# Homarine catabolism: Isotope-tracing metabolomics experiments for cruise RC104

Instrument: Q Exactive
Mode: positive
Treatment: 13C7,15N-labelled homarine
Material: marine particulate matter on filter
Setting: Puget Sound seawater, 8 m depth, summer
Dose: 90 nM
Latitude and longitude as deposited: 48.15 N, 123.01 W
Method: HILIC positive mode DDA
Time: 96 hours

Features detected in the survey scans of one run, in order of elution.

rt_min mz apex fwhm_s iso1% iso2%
10.03 241.954 2.1e4 33 - -
10.03 242.020 1.6e4 31 - -
10.03 165.147 1.5e4 14 - -
10.05 165.054 3.4e4 11 - -
10.05 260.149 2.3e4 8 - -
10.05 720.018 2.0e4 12 - -
10.05 174.994 1.9e4 11 - -
10.05 293.923 1.7e4 14 - -
10.05 203.043 1.5e4 20 - -
10.05 216.096 1.4e4 37 - -
10.07 170.048 7.8e4 25 - -
10.07 91.055 2.4e4 10 - -
10.07 124.006 1.8e4 12 - -
10.07 288.203 1.6e4 14 - -
10.09 145.061 6.6e4 14 - -
10.09 753.022 4.2e4 34 - -
10.09 237.959 3.7e4 38 - -
10.09 875.071 2.4e4 9 - -
10.09 143.030 2.4e4 19 - -
10.09 125.020 2.3e4 66 - -
10.09 200.962 2.2e4 19 - -
10.11 196.037 3.7e4 27 - -
10.11 95.047 2.9e4 13 - -
10.11 185.033 2.7e4 27 - -
10.11 197.010 2.5e4 14 - -
10.11 501.054 2.2e4 11 - -
10.13 60.045 7.1e4 16 - -
10.13 190.144 3.8e4 11 - -
10.13 115.060 2.6e4 15 - -
10.13 96.081 1.8e4 24 - -
10.15 723.052 2.6e4 11 - -
10.17 135.193 7.5e4 18 - -
10.17 95.546 3.0e4 13 - -
10.17 215.089 2.6e4 20 - -
10.19 135.012 5.1e4 13 - -
10.19 179.073 4.8e4 23 - -
10.19 198.965 4.2e4 13 - -
10.19 84.058 3.8e4 12 - -
10.19 257.989 2.9e4 15 - -
10.21 135.072 6.4e4 14 - -
10.21 64.016 5.8e4 23 - -
10.21 718.021 4.0e4 9 - -
10.21 135.008 3.9e4 8 - -
10.21 123.657 3.2e4 19 - -
10.22 135.158 7.9e4 12 - -
10.22 139.042 7.8e4 13 - -
10.22 135.024 7.4e4 7 - -
10.22 135.066 6.2e4 23 - -
10.22 134.937 5.2e4 10 - -
10.22 135.080 5.1e4 18 - -
10.22 95.050 4.9e4 12 - -
10.22 134.948 4.1e4 12 - -
10.22 763.007 3.3e4 20 - -
10.24 62.019 7.9e4 18 - -
10.26 123.702 3.1e4 22 - -
10.28 88.022 5.8e4 14 - -
10.30 134.965 7.7e4 24 - -
10.30 131.066 2.9e4 7 - -
10.32 135.194 6.8e4 11 - -
10.32 123.679 3.2e4 24 - -
10.32 105.044 2.3e4 18 - -
10.34 138.055 6.0e4 11 - -
10.34 101.071 4.6e4 17 - -
10.34 71.038 3.9e4 74 - -
10.36 124.087 5.5e4 55 - -
10.36 105.090 3.7e4 13 - -
10.36 139.123 3.3e4 17 - -
10.36 714.027 2.4e4 23 - -
10.38 658.066 4.6e4 44 - -
10.38 140.011 4.5e4 14 - -
10.38 74.033 2.0e4 11 - -
10.40 124.037 3.2e4 13 - -
10.42 88.064 7.2e4 70 - -
10.42 340.123 4.5e4 9 - -
10.42 174.043 2.9e4 7 - -
10.45 262.145 5.6e4 18 - -
10.45 716.024 4.7e4 46 - -
10.45 128.687 3.8e4 9 - -
10.45 129.446 3.4e4 11 - -
10.45 216.096 2.8e4 11 - -
10.45 95.049 2.5e4 9 - -
10.45 127.073 1.7e4 18 - -
10.47 718.021 6.0e4 56 - -
10.47 166.053 4.6e4 49 - -
10.47 148.112 2.8e4 17 - -
10.47 301.983 2.6e4 10 - -
10.47 215.088 2.0e4 15 - -
10.47 817.076 1.9e4 43 - -
10.48 357.286 3.9e4 10 - -
10.48 130.159 2.9e4 30 - -
10.48 73.035 2.0e4 47 - -
10.51 141.067 2.7e4 10 - -
10.51 601.018 1.9e4 6 - -
10.53 130.050 3.0e4 27 - -
10.53 239.159 2.8e4 6 - -
10.53 165.058 2.6e4 14 - -
10.53 107.071 1.7e4 33 - -
10.55 720.054 4.7e4 66 - -
10.55 656.069 2.5e4 52 - -
10.55 212.143 2.5e4 67 - -
